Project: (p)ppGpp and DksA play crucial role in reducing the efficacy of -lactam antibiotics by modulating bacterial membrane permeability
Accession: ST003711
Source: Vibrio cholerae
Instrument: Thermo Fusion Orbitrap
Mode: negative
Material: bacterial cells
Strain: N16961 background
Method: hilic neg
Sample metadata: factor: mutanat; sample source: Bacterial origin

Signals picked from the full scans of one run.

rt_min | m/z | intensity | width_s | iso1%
16.08 | 187.098 | 7.5e3 | 156 | -
16.08 | 96.960 | 5.9e3 | 128 | -
16.08 | 426.878 | 4.8e3 | 77 | -
16.14 | 492.837 | 7.6e3 | 40 | -
16.17 | 171.066 | 8.0e3 | 291 | -
16.17 | 127.051 | 4.7e3 | 47 | -
16.19 | 203.023 | 1.1e4 | 419 | -
16.19 | 312.933 | 7.6e3 | 40 | -
16.19 | 352.213 | 4.9e3 | 99 | -
16.19 | 470.790 | 4.5e3 | 45 | -
16.22 | 103.003 | 6.0e3 | 57 | -
16.22 | 136.941 | 5.1e3 | 240 | -
16.22 | 272.838 | 4.5e3 | 100 | -
16.25 | 127.001 | 3.6e4 | 69 | -
16.25 | 126.031 | 4.9e3 | 19 | -
16.25 | 428.857 | 4.8e3 | 58 | -
16.25 | 256.966 | 4.7e3 | 28 | -
16.28 | 85.004 | 6.8e3 | 31 | -
16.28 | 267.197 | 5.3e3 | 76 | -
16.28 | 338.776 | 4.8e3 | 95 | -
16.28 | 640.720 | 4.6e3 | 24 | -
16.31 | 136.051 | 5.2e3 | 12 | -
16.31 | 318.864 | 4.5e3 | 16 | -
16.34 | 286.890 | 2.2e4 | 609 | -
16.34 | 102.019 | 1.2e4 | 498 | -
16.34 | 370.947 | 5.3e3 | 14 | -
16.36 | 143.071 | 3.6e4 | 55 | -
16.39 | 157.087 | 3.9e4 | 47 | -
16.39 | 213.150 | 7.8e3 | 27 | -
16.39 | 167.071 | 4.8e3 | 170 | -
16.39 | 221.067 | 4.5e3 | 146 | -
16.39 | 416.841 | 4.5e3 | 19 | -
16.45 | 101.024 | 4.8e4 | 19 | -
16.45 | 163.040 | 5.7e3 | 137 | -
16.48 | 98.967 | 4.7e4 | 11 | -
16.48 | 330.898 | 5.3e3 | 356 | -
16.48 | 426.801 | 4.4e3 | 62 | -
16.51 | 240.798 | 4.7e3 | 144 | -
16.54 | 322.744 | 5.2e3 | 85 | -
16.54 | 324.982 | 5.2e3 | 83 | -
16.57 | 87.009 | 1.9e4 | 325 | -
16.57 | 112.999 | 6.3e3 | 256 | -
16.57 | 194.956 | 6.0e3 | 316 | -
16.57 | 163.076 | 4.9e3 | 17 | -
16.60 | 522.779 | 4.5e3 | 62 | -
16.62 | 220.971 | 2.5e4 | 501 | -
16.62 | 410.910 | 4.7e3 | 26 | -
16.65 | 666.744 | 4.6e3 | 15 | -
16.65 | 318.864 | 4.5e3 | 24 | -
16.65 | 161.945 | 4.5e3 | 67 | -
16.68 | 199.098 | 4.5e3 | 53 | -
16.71 | 134.047 | 4.0e4 | 297 | -
16.71 | 157.087 | 3.4e4 | 103 | -
16.71 | 270.216 | 5.0e3 | 153 | -
16.74 | 143.071 | 3.5e4 | 65 | -
16.74 | 132.020 | 4.7e3 | 102 | -
16.74 | 420.251 | 4.5e3 | 59 | -
16.77 | 129.056 | 3.6e4 | 48 | -
16.77 | 159.992 | 5.9e3 | 98 | -
16.77 | 140.035 | 4.7e3 | 196 | -
16.79 | 524.772 | 5.8e3 | 14 | -
16.79 | 490.774 | 5.7e3 | 38 | -
16.79 | 306.853 | 4.9e3 | 139 | -
16.79 | 232.976 | 4.6e3 | 60 | -
16.82 | 127.001 | 3.7e4 | 8 | -
16.82 | 269.249 | 5.9e3 | 211 | -
16.82 | 143.991 | 5.0e3 | 277 | -
16.85 | 232.837 | 5.6e3 | 75 | -
16.85 | 382.886 | 4.7e3 | 14 | -
16.88 | 113.061 | 5.5e3 | 304 | -
16.94 | 416.841 | 4.4e3 | 14 | -
16.99 | 192.959 | 1.8e4 | 356 | -
16.99 | 100.004 | 8.7e3 | 162 | -
16.99 | 137.024 | 8.5e3 | 381 | -
16.99 | 88.004 | 6.8e3 | 279 | -
17.02 | 408.912 | 1.5e4 | 586 | -
17.02 | 132.982 | 1.1e4 | 424 | -
17.02 | 299.007 | 5.5e3 | 61 | -
17.02 | 150.948 | 4.8e3 | 146 | -
17.08 | 530.850 | 4.9e3 | 197 | -
17.11 | 184.994 | 5.9e3 | 84 | -
17.11 | 272.970 | 5.3e3 | 191 | -
17.11 | 120.928 | 4.6e3 | 60 | -
17.11 | 372.813 | 4.5e3 | 84 | -
17.11 | 494.958 | 4.4e3 | 76 | -
17.14 | 98.967 | 4.7e4 | 16 | -
17.17 | 75.009 | 4.8e4 | 192 | -
17.17 | 174.992 | 3.8e4 | 104 | -
17.17 | 129.056 | 3.6e4 | 12 | 9
17.17 | 648.791 | 6.1e3 | 40 | -
17.17 | 223.020 | 5.9e3 | 33 | -
17.17 | 236.971 | 5.9e3 | 73 | -
17.17 | 228.008 | 5.5e3 | 240 | -
17.17 | 157.052 | 4.7e3 | 49 | -
17.20 | 101.024 | 4.3e4 | 9 | 10
17.23 | 314.980 | 1.3e4 | 381 | -
17.23 | 622.750 | 6.0e3 | 81 | -
17.26 | 296.919 | 4.9e3 | 163 | -
17.29 | 288.888 | 1.1e4 | 460 | -
17.29 | 223.082 | 6.7e3 | 193 | -
